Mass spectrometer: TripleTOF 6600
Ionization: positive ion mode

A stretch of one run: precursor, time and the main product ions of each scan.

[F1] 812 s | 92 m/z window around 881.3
1) 922.0060|100
2) 737.6225|96
3) 712.5308|91
4) 677.5115|79
5) 750.5920|76
6) 707.5857|74
7) 717.5871|68
8) 702.6365|67
9) 678.5927|66
10) 818.5366|65
11) 812.5835|65
12) 706.6005|64
13) 777.5768|64
14) 628.5880|64
15) 764.5111|63
16) 760.5884|63
17) 731.6008|62
18) 698.6467|60
19) 786.5804|57
20) 770.5948|56
21) 759.6843|56
22) 754.6110|56

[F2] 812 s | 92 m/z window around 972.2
1) 807.6202|100
2) 715.5946|75
3) 788.5905|66
4) 764.6024|65
5) 898.4880|63
6) 894.5900|63
7) 875.8874|62
8) 804.4544|60
9) 801.6447|60
10) 775.5104|59
11) 751.5920|58
12) 819.5433|54
13) 815.5278|54
14) 634.5815|53
15) 796.4185|53
16) 773.9918|52
17) 761.6005|52
18) 757.4972|52
19) 830.4729|51
20) 713.4755|50
21) 708.6819|50
22) 797.4949|46

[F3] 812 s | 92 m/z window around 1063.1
1) 836.4460|100
2) 832.6024|100
3) 859.5777|82
4) 833.5110|62
5) 894.6320|58
6) 881.5575|58
7) 834.5319|56
8) 786.4564|55
9) 913.4497|52
10) 908.5814|52
11) 790.6580|49
12) 897.5579|49
13) 880.5153|48
14) 727.5703|47
15) 914.3817|46
16) 803.5704|43
17) 745.5889|41
18) 937.4293|40
19) 924.4462|39
20) 893.5377|39
21) 787.4984|36
22) 751.6851|36

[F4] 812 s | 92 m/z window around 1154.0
1) 906.6436|100
2) 1062.5179|85
3) 752.5510|81
4) 765.6085|66
5) 893.5107|64
6) 933.4328|54
7) 859.4768|52
8) 970.3650|52
9) 831.7199|51
10) 832.3843|51
11) 948.5323|51
12) 883.4641|49
13) 862.5201|49
14) 1015.3774|45
15) 981.4630|45
16) 949.4649|44
17) 921.2891|43
18) 910.4135|43
19) 857.4318|42
20) 844.5596|41
21) 991.4671|41
22) 1069.2327|39

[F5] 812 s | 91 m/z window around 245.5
1) 269.9541|100
2) 271.9525|97
3) 223.0600|39
4) 182.9581|36
5) 223.9866|31
6) 279.1536|28
7) 214.9135|23
8) 273.9491|22
9) 149.0199|21
10) 217.1030|20
11) 239.0851|19
12) 281.0463|19
13) 207.0284|16
14) 190.9360|15
15) 240.9117|15
16) 205.0822|14
17) 267.0577|13
18) 238.9143|13
19) 137.9598|11
20) 181.0222|11
21) 215.1235|11
22) 230.8875|10

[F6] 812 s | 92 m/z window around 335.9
1) 281.0472|100
2) 297.0787|71
3) 301.1374|60
4) 282.0461|25
5) 299.0698|24
6) 342.3716|23
7) 298.0789|23
8) 283.0471|15
9) 360.8825|14
10) 272.8738|12
11) 313.9013|12
12) 302.1407|11
13) 371.0942|11
14) 335.2157|9
15) 300.8715|9
16) 355.0643|9
17) 371.3134|9
18) 358.8874|9
19) 258.8588|9
20) 333.2003|9
21) 309.1995|8
22) 308.0842|8

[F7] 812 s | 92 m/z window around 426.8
1) 449.7893|100
2) 445.7925|93
3) 441.7953|87
4) 399.3470|69
5) 430.8817|60
6) 404.7955|57
7) 442.7971|52
8) 393.2914|49
9) 421.3207|45
10) 320.9163|45
11) 371.7922|42
12) 255.1920|38
13) 425.2079|38
14) 385.7979|35
15) 426.8380|34
16) 434.8801|33
17) 429.0808|32
18) 428.8890|32
19) 214.9154|31
20) 386.8159|31
21) 417.2250|30
22) 419.2448|29

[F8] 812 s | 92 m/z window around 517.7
1) 441.7993|100
2) 445.7916|90
3) 442.7979|34
4) 371.7926|28
5) 443.7965|25
6) 449.7865|24
7) 446.7928|23
8) 459.8101|18
9) 463.8018|15
10) 447.7929|14
11) 486.8214|12
12) 439.8033|12
13) 482.8221|11
14) 404.7934|11
15) 460.8071|9
16) 444.7968|8
17) 484.8221|6
18) 372.7893|5
19) 541.1238|5
20) 413.8011|5
21) 450.7890|5
22) 367.7989|5

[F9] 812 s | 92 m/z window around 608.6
1) 355.0692|100
2) 562.7518|62
3) 510.6870|59
4) 495.7407|58
5) 488.8007|55
6) 357.0716|52
7) 583.8190|51
8) 531.6395|49
9) 560.7391|49
10) 479.7638|48
11) 487.7387|46
12) 550.7390|45
13) 525.7079|43
14) 579.7914|40
15) 214.9146|39
16) 519.7499|39
17) 559.7179|37
18) 546.7335|37
19) 461.8041|37
20) 486.7126|36
21) 556.7335|36
22) 288.9192|35

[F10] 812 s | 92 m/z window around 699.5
1) 474.8203|100
2) 621.6636|84
3) 601.5498|80
4) 564.6715|77
5) 441.8183|76
6) 578.6891|73
7) 591.7199|71
8) 620.5775|69
9) 494.7672|67
10) 628.6990|67
11) 622.6987|66
12) 636.7005|64
13) 611.6205|63
14) 633.5906|61
15) 689.1537|60
16) 599.7477|59
17) 560.6677|57
18) 551.7686|57
19) 545.7088|56
20) 650.6973|55
21) 606.6322|54
22) 600.6595|53

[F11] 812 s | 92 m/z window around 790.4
1) 671.6642|100
2) 701.5869|79
3) 640.7568|71
4) 604.5943|63
5) 637.6431|62
6) 666.5796|58
7) 647.7166|55
8) 704.5734|51
9) 685.6627|51
10) 667.6763|50
11) 653.6418|49
12) 608.7277|48
13) 606.6708|48
14) 603.6404|47
15) 763.1785|47
16) 723.6149|46
17) 564.7826|46
18) 680.5567|45
19) 679.5532|45
20) 670.6316|44
21) 660.6760|44
22) 656.5983|44

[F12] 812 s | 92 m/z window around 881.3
1) 697.6810|100
2) 226.9490|86
3) 770.5630|81
4) 755.5242|76
5) 759.5544|72
6) 741.5830|71
7) 599.5964|71
8) 724.5107|71
9) 714.5816|70
10) 793.4828|70
11) 688.6536|69
12) 669.6155|68
13) 656.6206|67
14) 634.6940|66
15) 774.5387|65
16) 747.6744|64
17) 726.6064|63
18) 714.6462|62
19) 705.6578|62
20) 692.6609|61
21) 758.5137|60
22) 663.6231|60

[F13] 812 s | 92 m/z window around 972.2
1) 802.4775|100
2) 819.5472|97
3) 795.6270|96
4) 805.4959|82
5) 859.5549|77
6) 776.5979|73
7) 891.4631|70
8) 885.6191|70
9) 866.4240|69
10) 835.6450|68
11) 657.6082|67
12) 712.6222|63
13) 700.5903|62
14) 875.6150|62
15) 872.4969|62
16) 798.6011|59
17) 754.5635|57
18) 857.5262|57
19) 852.5527|53
20) 288.9258|53
21) 822.6076|52
22) 599.5981|51

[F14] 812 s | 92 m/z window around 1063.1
1) 818.5806|100
2) 881.5190|91
3) 928.5278|89
4) 906.5166|88
5) 859.6496|85
6) 935.5234|80
7) 861.4417|77
8) 820.4702|75
9) 910.6125|75
10) 791.5648|74
11) 886.5535|69
12) 834.5302|67
13) 651.6291|67
14) 926.4946|67
15) 792.6649|66
16) 747.6475|64
17) 931.3862|62
18) 905.4324|61
19) 887.5511|61
20) 855.4589|60
21) 788.5213|57
22) 896.4923|57

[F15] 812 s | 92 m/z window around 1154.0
1) 960.3964|100
2) 1001.3986|61
3) 975.4330|60
4) 923.5120|59
5) 906.4532|58
6) 288.9206|57
7) 834.4680|56
8) 814.6717|55
9) 961.3977|53
10) 915.3818|52
11) 947.6024|50
12) 999.5329|48
13) 978.4398|47
14) 827.5360|46
15) 927.5606|46
16) 802.5395|46
17) 898.5552|45
18) 884.4577|45
19) 806.5588|43
20) 1032.3950|41
21) 961.4216|40
22) 767.5892|36

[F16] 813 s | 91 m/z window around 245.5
1) 269.9555|100
2) 271.9541|85
3) 223.0614|31
4) 182.9588|31
5) 223.9856|28
6) 149.0209|24
7) 279.1566|22
8) 214.9140|21
9) 281.0498|19
10) 207.0296|18
11) 273.9519|17
12) 217.1042|16
13) 239.0859|14
14) 205.0826|13
15) 208.9421|13
16) 230.8887|12
17) 190.9383|11
18) 219.8945|11
19) 238.9141|11
20) 215.1219|10
21) 181.0237|9
22) 225.0527|9

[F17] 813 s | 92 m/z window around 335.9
1) 281.0480|100
2) 301.1382|61
3) 297.0791|57
4) 282.0470|29
5) 299.0618|25
6) 283.0442|17
7) 360.8856|17
8) 313.9032|16
9) 342.3698|15
10) 298.0806|14
11) 355.0681|14
12) 272.8773|12
13) 358.8879|12
14) 371.0967|11
15) 362.8868|10
16) 309.2012|10
17) 302.1404|10
18) 308.0877|10
19) 335.2168|10
20) 351.2108|9
21) 319.2219|9
22) 333.2001|9

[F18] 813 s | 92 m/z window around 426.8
1) 449.7855|100
2) 441.7985|89
3) 445.7942|88
4) 371.7959|58
5) 393.2943|58
6) 401.8246|56
7) 404.7978|55
8) 421.3272|51
9) 401.2236|50
10) 445.1239|48
11) 430.8834|44
12) 432.8860|44
13) 149.0210|39
14) 429.0793|34
15) 447.7935|34
16) 344.8644|34
17) 459.8139|34
18) 385.8076|34
19) 434.8792|34
20) 363.3007|34
21) 302.8194|33
22) 320.9163|33

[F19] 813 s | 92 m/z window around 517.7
1) 441.7988|100
2) 445.7917|96
3) 442.8006|42
4) 449.7867|39
5) 443.8004|30
6) 371.7930|29
7) 446.7967|26
8) 459.8100|20
9) 463.8028|16
10) 447.7914|15
11) 482.8248|15
12) 450.7863|12
13) 439.8056|11
14) 404.7880|9
15) 453.7858|9
16) 444.7993|9
17) 486.8246|8
18) 461.8067|8
19) 467.7979|8
20) 483.8263|8
21) 460.8095|8
22) 359.7945|7

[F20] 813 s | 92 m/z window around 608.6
1) 355.0713|100
2) 405.7800|45
3) 356.0708|45
4) 481.6948|44
5) 480.7285|44
6) 537.7544|43
7) 479.7598|42
8) 357.0655|40
9) 610.1771|40
10) 500.7670|39
11) 496.7350|39
12) 555.7061|37
13) 559.7708|35
14) 546.6647|35
15) 498.7366|35
16) 534.6895|34
17) 444.7926|34
18) 443.8280|34
19) 617.1318|34
20) 466.1967|34
21) 460.7545|33
22) 528.7831|33

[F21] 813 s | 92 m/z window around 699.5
1) 500.7687|100
2) 581.7054|95
3) 644.6002|93
4) 569.6849|82
5) 621.6234|72
6) 577.6884|69
7) 577.8086|69
8) 288.9203|69
9) 572.6750|69
10) 530.6427|67
11) 613.7266|65
12) 578.7015|63
13) 568.7446|63
14) 563.6552|62
15) 548.7626|62
16) 665.6458|61
17) 522.8185|60
18) 513.7707|60
19) 562.7348|59
20) 597.6548|58
21) 591.6067|58
22) 582.6906|57

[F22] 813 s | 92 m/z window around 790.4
1) 714.7120|100
2) 724.7441|94
3) 610.5933|80
4) 648.6857|76
5) 606.7188|74
6) 701.5982|66
7) 696.6304|66
8) 684.7197|65
9) 626.6037|62
10) 736.5282|61
11) 732.6890|61
12) 718.6597|60
13) 578.7826|60
14) 711.6104|60
15) 703.6393|60
16) 690.7080|59
17) 682.8210|59
18) 670.5670|58
19) 662.6454|58
20) 646.6538|57
21) 609.6419|55
22) 767.6129|55

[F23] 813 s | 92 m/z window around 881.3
1) 749.6700|100
2) 744.6324|96
3) 732.6208|86
4) 659.6505|79
5) 628.7651|71
6) 697.5605|68
7) 693.6329|68
8) 715.6530|66
9) 705.5555|66
10) 765.5968|65
11) 751.6273|65
12) 752.6488|58
13) 607.5978|58
14) 801.5671|53
15) 769.6298|52
16) 742.5070|51
17) 722.6994|51
18) 716.6563|50
19) 702.6505|50
20) 698.5790|50
21) 786.7084|50
22) 688.6666|49

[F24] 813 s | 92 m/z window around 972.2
1) 784.5592|100
2) 840.5464|91
3) 791.5610|84
4) 870.6831|79
5) 838.5578|78
6) 632.7603|75
7) 743.5387|73
8) 743.6815|73
9) 847.4455|69
10) 802.5257|67
11) 288.9166|66
12) 887.4634|62
13) 875.5258|62
14) 756.5463|61
15) 733.5469|60
16) 729.5927|60
17) 722.5125|60
18) 698.6737|59
19) 760.4761|57
20) 713.6646|56
21) 864.4527|52
22) 860.5098|52

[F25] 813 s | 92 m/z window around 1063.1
1) 972.4448|100
2) 939.5349|83
3) 911.5184|82
4) 904.4387|82
5) 757.6631|81
6) 816.4485|71
7) 861.6040|69
8) 869.4859|65
9) 852.3893|65
10) 753.4940|61
11) 749.9207|61
12) 735.5643|60
13) 863.5267|58
14) 862.5201|58
15) 950.5836|57
16) 828.4557|57
17) 930.5345|56
18) 927.4013|56
19) 911.4453|52
20) 900.4719|52
21) 288.9191|50
22) 831.4810|50

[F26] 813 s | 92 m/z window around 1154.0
1) 972.5251|100
2) 901.5566|89
3) 921.4554|82
4) 960.3074|76
5) 1038.3806|72
6) 1031.3632|71
7) 980.3915|70
8) 921.5074|67
9) 920.5241|67
10) 893.3860|66
11) 963.2974|61
12) 952.5786|61
13) 877.5872|58
14) 1032.4246|55
15) 1019.3799|55
16) 872.4452|55
17) 752.7675|54
18) 936.5247|53
19) 839.4290|50
20) 824.5020|50
21) 793.4745|49
22) 716.7221|46

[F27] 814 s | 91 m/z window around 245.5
1) 269.9547|100
2) 271.9530|94
3) 223.0600|41
4) 253.2605|37
5) 182.9586|35
6) 149.0216|34
7) 223.9857|33
8) 279.1578|27
9) 217.1047|24
10) 281.0480|22
11) 205.0818|22
12) 273.9501|20
13) 214.9144|20
14) 239.0876|18
15) 207.0292|17
16) 190.9350|17
17) 238.9120|15
18) 230.8876|12
19) 240.9127|11
20) 181.0236|11
21) 137.9609|11
22) 215.1208|11

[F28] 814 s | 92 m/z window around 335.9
1) 281.0476|100
2) 297.0793|65
3) 301.1378|60
4) 282.0499|30
5) 298.0801|21
6) 283.0454|17
7) 313.9028|17
8) 299.0576|15
9) 360.8849|15
10) 358.8861|13
11) 302.1389|13
12) 371.0984|12
13) 355.0650|12
14) 351.2104|12
15) 319.2169|12
16) 342.3694|11
17) 299.0747|11
18) 335.2158|10
19) 321.2336|10
20) 272.8763|10
21) 308.0849|10
22) 362.8832|9

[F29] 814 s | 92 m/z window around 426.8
1) 441.7988|100
2) 449.7872|90
3) 445.7902|62
4) 425.2144|53
5) 255.1969|50
6) 371.7945|48
7) 392.8170|47
8) 443.7960|46
9) 432.8792|45
10) 414.8100|44
11) 447.7920|43
12) 446.7995|43
13) 399.3435|42
14) 393.2943|42
15) 214.9140|42
16) 413.8093|40
17) 404.7877|39
18) 419.2423|36
19) 467.8046|36
20) 318.9171|36
21) 149.0212|35
22) 408.7926|34

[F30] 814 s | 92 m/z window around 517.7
1) 441.7997|100
2) 445.7914|87
3) 449.7862|39
4) 442.7988|37
5) 443.7975|29
6) 371.7918|28
7) 446.7941|27
8) 447.7937|18
9) 459.8128|15
10) 482.8192|14
11) 486.8162|12
12) 404.7902|12
13) 439.8017|11
14) 372.7918|10
15) 463.8024|10
16) 453.7827|9
17) 484.8195|8
18) 413.8009|7
19) 450.7944|7
20) 281.0450|6
21) 464.8047|6
22) 369.7964|6

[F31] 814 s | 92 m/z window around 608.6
1) 355.0677|100
2) 465.7133|44
3) 605.7336|42
4) 581.7294|34
5) 588.7197|33
6) 558.7308|31
7) 474.7679|31
8) 610.1793|30
9) 505.8188|29
10) 503.7234|29
11) 615.1283|29
12) 545.6803|28
13) 520.6150|28
14) 356.0805|27
15) 484.7264|27
16) 524.6887|27
17) 551.6355|26
18) 600.6558|26
19) 642.2778|26
20) 523.7886|25
21) 622.7324|25
22) 512.7566|25

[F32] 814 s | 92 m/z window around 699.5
1) 587.6769|100
2) 487.7390|96
3) 598.6686|93
4) 658.7482|82
5) 612.7183|79
6) 645.6583|79
7) 622.7236|74
8) 635.6606|69
9) 602.8888|68
10) 631.6671|63
11) 583.7798|58
12) 542.6405|56
13) 584.8668|55
14) 628.6544|55
15) 558.7747|54
16) 458.8382|54
17) 597.7027|53
18) 652.6829|53
19) 645.7409|52
20) 632.7269|52
21) 628.0742|52
22) 628.7713|52

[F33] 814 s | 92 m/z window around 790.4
1) 684.6694|100
2) 711.5936|76
3) 693.7070|75
4) 607.7953|73
5) 621.7042|69
6) 704.7267|68
7) 673.5651|66
8) 653.5955|65
9) 646.7065|59
10) 643.6946|59
11) 752.7234|58
12) 740.5845|58
13) 734.6450|58
14) 793.4075|54
15) 628.6516|53
16) 719.7409|51
17) 572.6937|51
18) 693.6346|50
19) 583.6866|49
20) 646.6526|49
21) 746.6268|46
22) 724.5296|46

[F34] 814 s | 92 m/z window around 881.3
1) 708.6403|100
2) 767.5724|87
3) 721.6976|81
4) 595.7120|79
5) 699.6190|73
6) 702.4841|66
7) 841.6605|65
8) 736.7496|61
9) 735.6331|61
10) 706.6752|60
11) 875.9147|59
12) 667.6186|58
13) 663.6366|58
14) 833.5731|58
15) 226.9492|57
16) 793.5203|56
17) 754.5528|55
18) 715.5611|54
19) 774.5997|52
20) 737.5389|51
21) 723.5248|51
22) 711.5283|50

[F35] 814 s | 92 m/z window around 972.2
1) 745.5048|100
2) 810.5686|86
3) 769.7131|63
4) 825.4987|62
5) 874.5665|57
6) 828.4953|56
7) 806.4436|55
8) 716.4930|52
9) 826.4814|50
10) 826.7197|50
11) 643.7770|49
12) 768.5757|48
13) 767.5262|48
14) 745.6294|47
15) 739.6542|47
16) 687.5617|45
17) 780.6817|45
18) 675.7479|45
19) 751.5718|44
20) 288.9140|44
21) 785.5865|42
22) 778.5991|42

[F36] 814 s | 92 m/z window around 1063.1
1) 948.4548|100
2) 789.6520|99
3) 921.4172|82
4) 975.4760|80
5) 867.5079|80
6) 912.4606|78
7) 940.5059|75
8) 938.5095|75
9) 901.4839|73
10) 849.4932|71
11) 838.4693|71
12) 821.6417|70
13) 788.6361|68
14) 912.3723|65
15) 715.5713|65
16) 980.4138|64
17) 833.5377|62
18) 899.5200|57
19) 858.4440|56
20) 793.6726|53
21) 674.6658|53
22) 838.5486|51

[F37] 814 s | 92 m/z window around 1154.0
1) 868.5651|100
2) 966.3491|90
3) 969.4363|83
4) 985.3450|76
5) 1056.2971|71
6) 1021.3900|70
7) 974.4294|68
8) 887.4093|65
9) 869.4490|64
10) 817.6692|62
11) 911.5410|59
12) 936.5164|56
13) 820.6174|56
14) 958.3981|53
15) 953.3918|52
16) 948.3034|52
17) 938.5633|52
18) 1005.3208|46
19) 1192.4440|42
20) 1095.3783|40
21) 1087.5928|40
22) 1059.3094|39

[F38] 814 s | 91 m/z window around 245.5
1) 253.2599|100
2) 269.9551|98
3) 271.9530|91
4) 223.0613|37
5) 182.9575|35
6) 279.1550|31
7) 223.9855|29
8) 149.0206|23
9) 239.0869|21
10) 217.1045|20
11) 273.9517|20
12) 254.2629|19
13) 214.9145|19
14) 281.0486|16
15) 205.0818|16
16) 207.0296|14
17) 208.9406|13
18) 238.9141|12
19) 190.9376|12
20) 240.9127|11
21) 208.0320|10
22) 230.8872|10

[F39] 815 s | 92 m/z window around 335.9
1) 281.0479|100
2) 297.0799|65
3) 301.1367|61
4) 282.0482|22
5) 299.0651|22
6) 298.0798|21
7) 283.0447|18
8) 360.8835|14
9) 371.0959|14
10) 355.0645|13
11) 302.1436|11
12) 313.9008|10
13) 358.8875|10
14) 319.2211|9
15) 337.2325|9
16) 309.1986|9
17) 335.2175|8
18) 371.3089|8
19) 272.8752|8
20) 351.2145|7
21) 333.1992|7
22) 293.2051|7

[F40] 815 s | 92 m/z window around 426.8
1) 441.7977|100
2) 449.7931|91
3) 445.7937|74
4) 371.7901|58
5) 430.8837|55
6) 393.2989|51
7) 421.3214|50
8) 399.3467|50
9) 413.8039|49
10) 429.0806|45
11) 425.2135|42
12) 442.7987|38
13) 450.7898|37
14) 445.1173|35
15) 448.7748|35
16) 394.2938|35
17) 446.7897|33
18) 419.2378|31
19) 467.7999|30
20) 214.9173|30
21) 434.8922|29
22) 255.1927|29

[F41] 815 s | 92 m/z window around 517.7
1) 441.7975|100
2) 445.7926|87
3) 449.7853|39
4) 442.8005|37
5) 446.7913|35
6) 443.7981|28
7) 371.7896|24
8) 463.8003|16
9) 482.8244|16
10) 459.8077|15
11) 447.7945|14
12) 439.8035|13
13) 486.8138|13
14) 404.7879|10
15) 450.7860|8
16) 460.8076|7
17) 369.7944|7
18) 483.8260|7
19) 372.7902|6
20) 444.7954|6
21) 484.8274|5
22) 461.8091|5

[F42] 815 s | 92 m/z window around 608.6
1) 355.0594|100
2) 484.7154|84
3) 494.7279|72
4) 572.2765|64
5) 528.6915|61
6) 355.0791|61
7) 496.7716|55
8) 489.7466|55
9) 487.7082|53
10) 605.2509|52
11) 486.8051|51
12) 538.7333|49
13) 441.8038|48
14) 525.7136|48
15) 480.7824|48
16) 522.7150|48
17) 501.7130|47
18) 357.0666|47
19) 527.6822|46
20) 571.3093|46
21) 511.7629|45
22) 560.1461|45

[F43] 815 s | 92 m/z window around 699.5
1) 615.6837|100
2) 616.6314|82
3) 597.6511|69
4) 603.6145|61
5) 621.6309|52
6) 591.6882|39
7) 544.7548|38
8) 626.7088|36
9) 618.7073|36
10) 577.6564|35
11) 557.6792|34
12) 555.7189|34
13) 536.7353|34
14) 600.6602|34
15) 532.6669|33
16) 521.7687|33
17) 630.6404|32
18) 418.8779|31
19) 453.7452|31
20) 562.7533|31
21) 632.6257|30
22) 555.6066|30

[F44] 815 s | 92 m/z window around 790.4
1) 638.7194|100
2) 600.6951|68
3) 640.5859|65
4) 638.6200|65
5) 669.6261|61
6) 642.5620|60
7) 699.6172|58
8) 536.6653|57
9) 667.6288|51
10) 749.5819|49
11) 653.8474|48
12) 713.6115|48
13) 690.7039|47
14) 654.6365|46
15) 649.6908|45
16) 627.6619|45
17) 612.6586|44
18) 593.6719|43
19) 711.6868|42
20) 710.5146|42
21) 709.7175|42
22) 701.0516|42

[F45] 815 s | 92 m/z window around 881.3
1) 673.7030|100
2) 649.5727|98
3) 619.6218|96
4) 727.5731|89
5) 714.6044|81
6) 816.6246|79
7) 732.6675|78
8) 788.5723|77
9) 785.5543|77
10) 726.5683|74
11) 798.6093|70
12) 641.7043|70
13) 784.4919|69
14) 774.6537|69
15) 688.5428|65
16) 643.6268|63
17) 810.6498|63
18) 783.6550|62
19) 712.6163|59
20) 694.6348|58
21) 692.5710|58
22) 766.7081|57

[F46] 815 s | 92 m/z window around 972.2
1) 755.4577|100
2) 288.9193|99
3) 892.5605|78
4) 867.4575|77
5) 842.5482|76
6) 811.6358|75
7) 856.4836|68
8) 855.5345|68
9) 840.4990|68
10) 441.8007|67
11) 834.5387|67
12) 811.5778|66
13) 767.5230|65
14) 741.6573|63
15) 727.5228|63
16) 708.7077|62
17) 708.6171|62
18) 895.4675|61
19) 825.5120|59
20) 810.6318|58
21) 756.5386|56
22) 642.7328|55

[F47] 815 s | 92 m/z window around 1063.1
1) 927.3837|100
2) 797.5341|93
3) 898.4766|84
4) 920.4639|71
5) 984.4009|66
6) 941.3611|65
7) 911.5338|64
8) 901.6138|63
9) 868.4463|62
10) 867.5692|62
11) 856.3994|62
12) 775.6312|59
13) 733.6606|57
14) 925.4622|57
15) 730.5030|57
16) 890.5636|56
17) 861.4310|55
18) 853.5434|55
19) 822.4844|54
20) 865.5641|52
21) 960.4678|51
22) 950.4315|51

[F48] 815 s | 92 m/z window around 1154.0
1) 985.4271|100
2) 980.3843|100
3) 997.5496|81
4) 938.4290|75
5) 854.7562|72
6) 1015.3254|70
7) 920.5748|67
8) 883.5554|66
9) 827.5570|63
10) 1021.4362|63
11) 921.4719|60
12) 991.3442|58
13) 858.6304|57
14) 936.3412|52
15) 999.3734|50
16) 925.4152|45
17) 887.5110|44
18) 750.6375|40
19) 1073.2585|40
20) 1072.2605|40
21) 1028.5266|39
22) 1006.3774|39

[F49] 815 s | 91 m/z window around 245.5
1) 253.2608|100
2) 269.9556|51
3) 271.9532|48
4) 182.9588|18
5) 254.2647|18
6) 223.0610|17
7) 279.1549|14
8) 149.0209|13
9) 217.1032|12
10) 223.9839|12
11) 214.9124|10
12) 281.0492|10
13) 273.9498|10
14) 239.0856|10
15) 207.0281|9
16) 205.0833|8
17) 190.9373|7
18) 240.9136|6
19) 238.9133|6
20) 230.8852|6
21) 137.9616|6
22) 267.0585|5

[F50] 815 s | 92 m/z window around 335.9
1) 281.0483|100
2) 297.0783|72
3) 301.1380|63
4) 282.0486|26
5) 299.0675|22
6) 298.0779|19
7) 360.8855|18
8) 313.9046|17
9) 283.0464|15
10) 371.0965|13
11) 358.8882|12
12) 355.0680|12
13) 302.1417|11
14) 311.2652|11
15) 319.2210|11
16) 272.8752|11
17) 337.2337|9
18) 308.0844|9
19) 300.8714|8
20) 371.3133|8
21) 301.0711|8
22) 335.2146|8

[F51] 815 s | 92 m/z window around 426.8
1) 445.7916|100
2) 449.7856|94
3) 441.7983|86
4) 371.7877|58
5) 413.7986|55
6) 399.3375|50
7) 393.2913|50
8) 421.3211|49
9) 429.0818|48
10) 404.7916|44
11) 255.1920|43
12) 214.9154|40
13) 402.8226|40
14) 403.7828|39
15) 208.9504|37
16) 425.2088|36
17) 341.0137|36
18) 446.7941|33
19) 388.2751|33
20) 344.8677|31
21) 442.8071|30
22) 430.8853|30

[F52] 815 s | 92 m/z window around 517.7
1) 441.7985|100
2) 445.7936|89
3) 449.7871|43
4) 442.8000|39
5) 443.7986|30
6) 371.7909|29
7) 446.7925|26
8) 459.8076|20
9) 486.8158|19
10) 482.8208|19
11) 439.7988|18
12) 447.7944|16
13) 463.8015|16
14) 404.7901|13
15) 453.7832|8
16) 444.7976|8
17) 450.7894|8
18) 372.7923|8
19) 484.8248|7
20) 359.7918|7
21) 413.8050|7
22) 460.8098|6

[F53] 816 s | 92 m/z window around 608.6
1) 355.0673|100
2) 520.6943|57
3) 544.7872|54
4) 486.7214|47
5) 441.7975|46
6) 521.7413|44
7) 484.7222|44
8) 356.0666|43
9) 615.1288|42
10) 569.7552|41
11) 556.6973|40
12) 592.6938|39
13) 442.8010|39
14) 547.7316|38
15) 518.7424|37
16) 515.6706|37
17) 506.7176|36
18) 464.7639|36
19) 497.7742|36
20) 509.7749|35
21) 525.7923|34
22) 574.7139|33

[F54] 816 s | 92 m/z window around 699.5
1) 598.6823|100
2) 587.6631|73
3) 594.6880|66
4) 634.6115|65
5) 640.7516|61
6) 631.6444|60
7) 609.7184|59
8) 593.6783|58
9) 355.0638|56
10) 647.6494|56
11) 580.6564|55
12) 554.7426|54
13) 643.7589|53
14) 617.6335|50
15) 601.6415|49
16) 696.6823|47
17) 681.6075|47
18) 639.9987|45
19) 637.1171|45
20) 619.0198|45
21) 613.8176|44
22) 606.5943|44

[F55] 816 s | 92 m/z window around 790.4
1) 664.6254|100
2) 681.6133|98
3) 554.7256|91
4) 684.5696|91
5) 288.9143|85
6) 672.6025|79
7) 595.6360|74
8) 697.5612|73
9) 676.6703|72
10) 674.6553|72
11) 711.5987|70
12) 633.7433|70
13) 725.6206|67
14) 701.7328|66
15) 691.7166|66
16) 689.6008|65
17) 687.5334|65
18) 680.6069|65
19) 661.6703|64
20) 645.5959|63
21) 664.8658|57
22) 657.5967|57

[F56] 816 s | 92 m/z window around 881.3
1) 756.5216|100
2) 644.5452|92
3) 715.6140|90
4) 748.6124|81
5) 724.6459|76
6) 722.5849|72
7) 762.5613|71
8) 657.6089|69
9) 793.6385|68
10) 626.5797|67
11) 704.6786|64
12) 701.6695|64
13) 754.6301|63
14) 658.5672|62
15) 782.5687|60
16) 667.5409|56
17) 628.6766|54
18) 812.6335|54
19) 695.6003|53
20) 610.7023|53
21) 769.6577|52
22) 706.5737|50

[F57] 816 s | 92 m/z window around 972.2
1) 809.5561|100
2) 856.5157|99
3) 904.5229|98
4) 868.6007|77
5) 704.6636|69
6) 864.5554|69
7) 752.5705|68
8) 795.6010|66
9) 762.6083|65
10) 760.6975|65
11) 842.5969|60
12) 775.6226|58
13) 755.5052|57
14) 891.5480|54
15) 848.4747|53
16) 812.6064|52
17) 804.5089|52
18) 796.4727|51
19) 769.6791|51
20) 765.5198|50
21) 532.7643|48
22) 800.5219|48

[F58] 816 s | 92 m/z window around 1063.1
1) 839.4359|100
2) 846.5082|77
3) 867.6821|70
4) 837.3953|69
5) 826.6696|69
6) 810.4611|68
7) 885.4221|67
8) 743.5738|65
9) 940.5073|65
10) 919.4622|64
11) 878.6064|63
12) 842.6166|62
13) 828.5342|61
14) 810.6645|60
15) 797.5412|60
16) 975.4209|58
17) 718.6773|57
18) 932.5822|57
19) 879.4538|55
20) 992.3571|54
21) 852.5909|54
22) 839.5355|54

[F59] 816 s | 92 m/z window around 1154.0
1) 856.4500|100
2) 955.3432|91
3) 945.4655|79
4) 855.5712|68
5) 971.5265|61
6) 765.5625|61
7) 958.5225|60
8) 896.4714|58
9) 884.6236|58
10) 974.3987|53
11) 964.4427|53
12) 965.3152|53
13) 824.5793|53
14) 938.3658|52
15) 903.4166|51
16) 873.4252|50
17) 861.5951|50
18) 794.6228|48
19) 1080.4630|48
20) 1063.4094|48
21) 1007.4016|46
22) 979.4713|46

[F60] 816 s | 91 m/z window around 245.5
1) 253.2609|100
2) 269.9547|41
3) 271.9523|41
4) 254.2631|18
5) 223.0595|17
6) 182.9587|14
7) 223.9856|12
8) 279.1552|12
9) 149.0204|10
10) 273.9506|9
11) 281.0453|9
12) 214.9140|8
13) 217.1044|8
14) 207.0289|7
15) 205.0819|7
16) 239.0857|6
17) 238.9105|6
18) 240.9106|5
19) 215.1202|5
20) 208.9395|5
21) 271.1844|5
22) 208.0305|4
